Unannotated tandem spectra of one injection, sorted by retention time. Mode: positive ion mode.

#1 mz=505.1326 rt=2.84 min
154.146 100
205.048 68
209.160 45
220.039 55
243.113 40
249.115 78
277.100 47
278.102 65
289.129 40
291.025 16
309.099 46
313.096 54
365.066 19
443.161 63
445.103 24
502.611 75
503.116 57

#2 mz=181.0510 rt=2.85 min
97.063 8
153.132 3
181.051 100

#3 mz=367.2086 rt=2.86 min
108.087 11
166.098 13
167.111 20
208.105 11
213.127 12
225.085 14
236.138 40
289.147 11
298.171 12
299.091 15
299.199 4
309.134 11
311.098 19
318.200 8
325.132 13
328.979 4
331.188 8
338.164 11
339.025 11
349.157 5
365.155 22
365.190 20
367.213 100

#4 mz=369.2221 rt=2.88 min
177.085 3
200.977 16
226.116 23
233.139 13
236.106 19
237.225 14
249.108 18
259.175 13
271.169 11
287.082 14
297.174 22
299.191 10
336.185 9
347.234 6
347.865 10
355.001 14
367.207 93
369.223 100

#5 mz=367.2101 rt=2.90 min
167.070 23
201.003 23
205.121 22
267.196 22
280.088 18
297.163 25
299.178 24
309.167 19
315.242 19
317.194 15
324.161 22
340.227 26
347.161 16
349.182 20
351.209 17
365.151 100
365.190 40

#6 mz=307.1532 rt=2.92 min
107.090 17
137.094 22
153.088 30
177.042 8
211.993 10
247.016 10
249.113 22
271.161 13
283.038 14
289.177 12
291.185 13
307.158 100

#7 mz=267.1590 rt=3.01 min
111.110 18
167.110 60
167.145 100
180.098 43
205.119 30
209.109 85
245.076 88
249.114 49
249.228 65
251.053 59

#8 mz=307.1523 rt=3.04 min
149.103 12
163.114 10
197.088 10
200.997 12
222.089 12
227.132 6
246.163 10
259.175 7
285.075 9
291.105 10
305.138 21
305.235 4
307.156 100

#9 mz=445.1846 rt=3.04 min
95.052 13
151.107 8
171.062 3
173.060 10
180.089 8
181.087 11
191.066 9
203.066 6
235.089 6
247.111 8
248.058 10
307.155 7
315.162 9
317.203 7
333.172 2
365.083 6
372.125 5
408.218 9
415.171 6
440.046 9
445.187 100

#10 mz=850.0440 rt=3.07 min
167.934 3
201.971 3
228.913 3
243.935 2
245.946 4
248.919 3
250.912 3
258.952 3
267.155 3
272.066 4
295.928 3
299.930 6
317.940 3
319.940 7
329.017 3
336.950 4
391.955 3
451.956 5
471.964 5
473.956 2
480.021 3
500.999 3
543.931 3
543.973 2
544.976 2
563.971 4
574.188 5
584.976 4
635.994 3
647.129 3
663.163 3
675.990 7
689.203 3
808.005 100
809.023 13
850.053 36

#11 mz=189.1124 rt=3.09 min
125.095 4
126.105 8
171.104 41
189.115 100

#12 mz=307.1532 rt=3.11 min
148.070 3
175.108 8
183.112 6
219.012 4
235.093 5
265.208 6
271.165 9
289.193 6
291.163 8
305.127 7
305.148 7
307.150 100

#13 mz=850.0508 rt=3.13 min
225.010 3
227.930 3
232.922 3
234.962 3
236.955 3
243.951 2
247.930 3
256.977 3
257.972 3
285.030 2
291.062 3
299.938 5
319.929 2
320.922 3
339.233 3
339.941 3
344.938 3
357.963 2
389.147 2
431.954 4
436.942 3
451.976 4
477.104 2
523.948 3
543.960 5
547.173 3
575.210 3
624.190 3
635.975 5
675.983 12
677.001 2
808.003 100
809.026 18
810.013 9
841.161 2
850.049 56

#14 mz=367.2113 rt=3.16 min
97.032 22
211.113 13
221.092 21
259.072 13
277.185 7
292.160 27
297.174 13
304.155 21
307.155 10
333.208 18
339.214 10
340.223 14
342.020 5
346.196 11
365.152 75
365.193 33
367.213 100

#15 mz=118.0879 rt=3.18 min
100.040 12
118.088 100

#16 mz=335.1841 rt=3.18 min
239.113 100
241.159 81
251.117 90
295.229 85
299.138 95
307.113 42
307.160 18
311.185 73
316.116 76
318.077 92
319.286 65

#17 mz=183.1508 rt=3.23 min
96.056 14
131.975 14
143.956 18
156.140 58
157.142 40
159.968 40
160.973 14
183.147 100

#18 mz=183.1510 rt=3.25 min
97.972 11
123.038 13
156.144 100
157.140 22
183.152 82

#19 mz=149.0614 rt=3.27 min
105.035 15
106.040 9
149.061 100

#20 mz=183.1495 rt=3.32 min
97.971 47
108.088 22
142.959 17
156.137 69
159.970 57
161.112 17
177.990 22
179.112 12
183.153 100

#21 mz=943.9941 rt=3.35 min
201.062 5
283.093 8
289.016 11
301.114 8
309.125 9
319.126 10
365.111 10
423.853 2
429.180 8
457.102 4
488.007 2
496.146 7
523.055 2
537.056 2
545.970 6
551.130 7
582.231 6
585.226 8
604.287 4
655.209 6
668.218 6
683.238 8
695.237 3
717.246 5
889.352 5
893.210 7
895.470 5
902.004 5
926.828 8
944.005 100

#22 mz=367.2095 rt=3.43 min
101.063 38
137.063 22
158.066 39
161.062 36
171.100 45
201.090 25
207.110 40
213.125 35
223.095 9
224.107 30
243.057 9
250.157 24
251.136 34
257.081 9
269.154 31
273.061 22
289.152 21
307.195 23
308.162 17
309.170 72
319.224 25
326.998 20
341.228 19
349.199 36
365.139 64
365.194 100
365.292 22

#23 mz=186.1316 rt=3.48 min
123.045 29
127.098 53
161.965 28
163.112 100
169.086 26
181.128 45
186.134 54

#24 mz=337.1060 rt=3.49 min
121.103 27
209.126 18
277.224 20
313.200 22
318.220 6
337.108 100

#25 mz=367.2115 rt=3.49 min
99.045 32
101.060 24
109.066 24
183.099 20
203.165 10
227.138 18
227.161 23
244.153 5
271.104 18
297.146 18
309.169 66
313.171 22
319.165 8
319.193 21
326.035 20
326.180 24
326.999 13
331.185 31
351.834 11
365.143 41
365.196 66
367.213 100

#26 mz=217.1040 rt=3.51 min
153.071 4
174.950 15
183.102 11
199.127 21
211.205 16
217.106 100

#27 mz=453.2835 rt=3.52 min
195.140 23
267.117 13
272.077 12
343.245 10
392.176 12
393.226 12
413.264 11
419.296 6
431.202 13
434.264 12
436.271 15
437.221 21
449.712 14
449.903 8
451.189 16
451.264 76
453.279 100

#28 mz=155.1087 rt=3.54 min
85.027 23
93.073 15
95.049 22
95.083 18
109.102 17
137.093 8
155.109 100

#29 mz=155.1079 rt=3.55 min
93.070 12
95.088 27
113.062 20
115.085 9
137.097 11
155.109 100

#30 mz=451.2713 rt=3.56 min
95.044 47
111.080 66
168.098 67
199.088 42
207.096 39
209.090 53
235.984 45
243.143 38
244.119 50
251.131 51
253.127 32
265.144 68
267.105 50
281.101 51
309.106 44
311.189 25
316.161 59
325.159 60
335.158 43
335.188 58
336.241 39
346.785 26
355.143 47
375.223 46
413.080 48
413.263 44
415.036 39
430.879 26
431.264 16
433.251 39
434.192 50
436.274 42
449.208 100
449.262 68
449.289 40

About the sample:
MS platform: maXis
Run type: blank
Data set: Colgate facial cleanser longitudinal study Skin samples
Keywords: Facial cleanser, skin, temporal
Repository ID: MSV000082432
